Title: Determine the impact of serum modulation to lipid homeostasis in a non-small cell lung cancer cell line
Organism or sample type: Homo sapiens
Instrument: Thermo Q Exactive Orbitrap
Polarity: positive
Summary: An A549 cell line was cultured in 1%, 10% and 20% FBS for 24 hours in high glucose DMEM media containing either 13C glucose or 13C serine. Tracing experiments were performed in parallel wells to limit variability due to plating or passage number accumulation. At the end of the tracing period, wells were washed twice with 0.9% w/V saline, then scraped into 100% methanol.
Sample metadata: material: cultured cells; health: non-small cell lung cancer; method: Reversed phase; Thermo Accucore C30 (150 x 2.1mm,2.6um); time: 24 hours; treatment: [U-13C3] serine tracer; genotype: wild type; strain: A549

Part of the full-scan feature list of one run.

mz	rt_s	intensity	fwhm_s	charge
884.605	1028	1.9e5	16	-
798.278	1028	1.4e5	6	-
519.512	1028	1.3e5	9	-
776.296	1028	1.2e5	6	-
771.561	1028	1.1e5	9	-
886.507	1028	1.1e5	4	-
842.589	1028	9.1e4	14	-
686.508	1028	2.0e5	12	1
840.572	1028	1.5e5	8	1
833.239	1029	9.0e4	22	-
818.277	1029	3.5e5	10	1
830.550	1030	4.1e5	11	-
372.100	1030	1.9e5	206	-
267.171	1030	1.5e5	331	-
792.536	1030	1.3e5	9	-
1194.816	1030	7.6e5	8	1
597.486	1030	1.7e5	7	1
620.464	1030	1.1e5	5	-
776.521	1030	9.6e4	9	-
538.555	1031	5.3e5	8	1
607.390	1031	4.6e5	6	1
624.416	1031	3.1e5	6	1
261.087	1031	3.0e5	176	-
782.470	1031	1.6e5	6	1
708.495	1031	1.5e5	6	1
609.600	1031	1.1e5	8	-
722.566	1032	4.0e5	27	-
760.487	1032	3.8e5	6	1
521.528	1032	3.8e5	8	1
831.552	1032	2.0e5	8	-
429.088	1032	1.5e5	311	-
645.272	1032	1.0e5	100	-
630.331	1032	1.1e5	45	-
591.571	1032	1.0e5	10	1
688.527	1033	2.9e5	22	-
608.597	1033	2.3e5	9	-
652.447	1033	9.3e4	5	-
299.200	1033	9.8e4	68	-
909.618	1033	9.1e4	9	-
408.222	1033	9.0e4	18	-
816.550	1034	3.7e5	11	1
568.565	1034	3.6e5	7	-
466.534	1034	3.1e5	6	1
573.521	1034	1.5e5	8	-
342.107	1034	9.9e4	85	-
646.480	1034	8.8e4	3	-
692.548	1035	1.7e5	15	-
845.589	1035	1.1e5	8	-
808.486	1035	1.9e5	8	1
638.607	1035	1.4e5	10	-
786.503	1036	6.1e5	7	1
623.503	1036	2.3e5	7	1
908.615	1036	1.7e5	13	-
551.539	1036	1.5e5	7	-
569.569	1036	1.3e5	7	-
596.598	1036	8.9e4	5	-
792.574	1036	2.1e5	17	1
750.563	1037	3.2e5	10	1
712.525	1037	1.4e5	13	1
339.289	1037	1.0e5	11	-
842.563	1037	9.3e4	8	-
223.063	1037	4.6e5	272	-
692.577	1037	2.2e5	8	-
715.545	1037	1.7e5	12	-
687.200	1037	1.5e5	34	-
778.572	1037	1.3e5	10	-
235.118	1037	9.3e4	32	-
849.633	1037	9.3e4	28	-
736.585	1038	1.7e5	11	-
846.522	1038	9.2e4	6	-
388.393	1039	1.1e5	155	-
834.217	1039	5.0e5	12	1
714.541	1039	4.4e5	20	-
691.573	1039	4.2e5	8	-
702.506	1039	2.4e5	11	-
693.581	1039	1.6e5	6	-
540.502	1039	1.6e5	6	-
356.068	1039	1.2e5	61	-
708.511	1039	1.1e5	24	-
470.259	1039	1.1e5	114	-
896.537	1039	9.0e4	7	-
794.509	1040	1.3e5	6	-
768.493	1040	1.3e5	8	-
512.415	1040	1.0e5	100	-
727.509	1040	9.4e4	5	-
333.299	1040	9.2e4	880	-
762.540	1040	1.0e5	7	-
737.588	1040	9.9e4	5	-
588.315	1040	9.6e4	29	-
840.552	1040	9.2e4	6	-
691.546	1041	7.0e5	17	-
783.512	1041	3.8e5	10	-
810.532	1041	1.8e5	7	-
338.144	1041	1.1e5	127	-
798.561	1041	9.1e4	2	-
438.305	1041	8.9e4	17	-
844.522	1041	3.6e5	10	1
776.557	1041	2.9e5	8	2
1009.827	1041	2.6e5	6	1
766.059	1041	2.0e5	7	-
981.795	1041	1.7e5	2	-
773.576	1041	1.2e5	5	-
793.540	1042	5.7e5	9	1
747.561	1042	3.4e5	19	-
792.549	1042	3.0e5	13	-
790.588	1042	2.7e5	78	-
837.215	1042	1.8e5	10	-
785.514	1042	1.5e5	3	-
890.574	1042	1.1e5	3	1
726.055	1043	6.3e5	6	-
1065.848	1043	3.8e5	5	2
723.048	1043	1.9e5	4	-
241.101	1043	1.3e5	9	-
468.388	1043	1.2e5	20	-
484.347	1043	1.0e5	49	-
820.524	1043	9.8e4	6	-
424.362	1043	9.8e4	63	-
1078.345	1043	4.4e5	5	2
1076.838	1043	4.0e5	5	2
941.671	1043	2.7e5	5	-
767.064	1043	2.0e5	3	-
510.487	1043	1.7e5	6	-
276.950	1043	1.6e5	8	-
686.566	1043	1.5e5	4	-
528.373	1043	1.3e5	9	-
549.414	1043	1.2e5	27	-
848.514	1043	1.1e5	9	-
530.310	1043	9.0e4	4	-
714.560	1044	5.4e5	5	2
555.176	1044	2.3e5	440	-
1117.846	1044	1.8e5	6	2
454.336	1044	1.5e5	47	-
787.524	1044	1.4e5	7	-
818.567	1044	1.1e5	6	-
1077.841	1044	7.1e5	5	1
753.559	1044	3.6e5	9	-
727.057	1044	3.5e5	5	-
836.593	1044	3.4e5	9	-
1067.856	1044	2.0e5	5	-
552.273	1044	1.5e5	66	-
1120.330	1044	1.4e5	2	-
406.138	1044	1.3e5	160	-
827.614	1044	1.2e5	4	-
679.546	1044	1.1e5	18	-
249.133	1044	1.1e5	277	-
636.477	1044	9.6e4	5	-
275.718	1044	8.7e4	4	-
1067.354	1045	4.0e5	6	-
685.564	1045	3.3e5	9	-
784.517	1045	2.0e5	8	-
870.538	1045	2.0e5	9	-
1128.836	1045	1.8e5	5	-
768.578	1045	1.8e5	7	-
688.527	1045	1.7e5	8	-
813.536	1045	1.7e5	13	-
942.674	1045	1.7e5	6	-
687.571	1045	1.2e5	6	-
542.388	1045	1.1e5	7	-
492.477	1045	1.0e5	3	-
1078.818	1045	4.4e5	5	2
675.506	1045	2.4e5	38	-
1067.326	1045	2.3e5	4	2
666.482	1045	1.8e5	9	1
1078.318	1045	1.6e5	5	-
1012.789	1045	1.2e5	3	-
333.299	1045	1.2e5	3	-
360.361	1045	9.2e4	57	-
728.041	1046	3.4e5	7	-
774.251	1046	2.3e5	10	1
773.577	1046	1.4e5	12	-
1081.304	1046	1.4e5	3	-
788.571	1046	1.2e5	13	-
727.037	1047	6.2e5	7	2
716.045	1047	5.4e5	7	2
695.629	1047	1.3e5	10	-
388.392	1047	1.2e5	8	-
512.415	1047	1.2e5	6	-
852.246	1047	1.0e5	4	-
906.670	1047	9.0e4	3	-
480.156	1047	3.4e5	7	-
797.508	1047	2.3e5	5	-
1079.799	1047	1.5e5	3	2
343.295	1047	1.4e5	38	-
724.026	1047	1.2e5	6	-
600.467	1047	1.1e5	37	-
1130.317	1047	1.1e5	3	-
822.585	1048	4.4e5	10	1
786.476	1048	2.3e5	7	1
944.634	1048	2.2e5	7	1
762.528	1048	1.6e5	5	-
760.581	1048	1.6e5	9	-
814.537	1048	1.3e5	3	-
493.471	1048	4.6e5	29	-
676.525	1048	4.3e5	8	-
880.581	1048	2.9e5	6	-
729.020	1048	2.4e5	5	-
417.728	1048	2.0e5	9	-
1080.802	1048	1.7e5	6	-
590.228	1048	1.5e5	29	-
373.097	1048	1.4e5	43	-
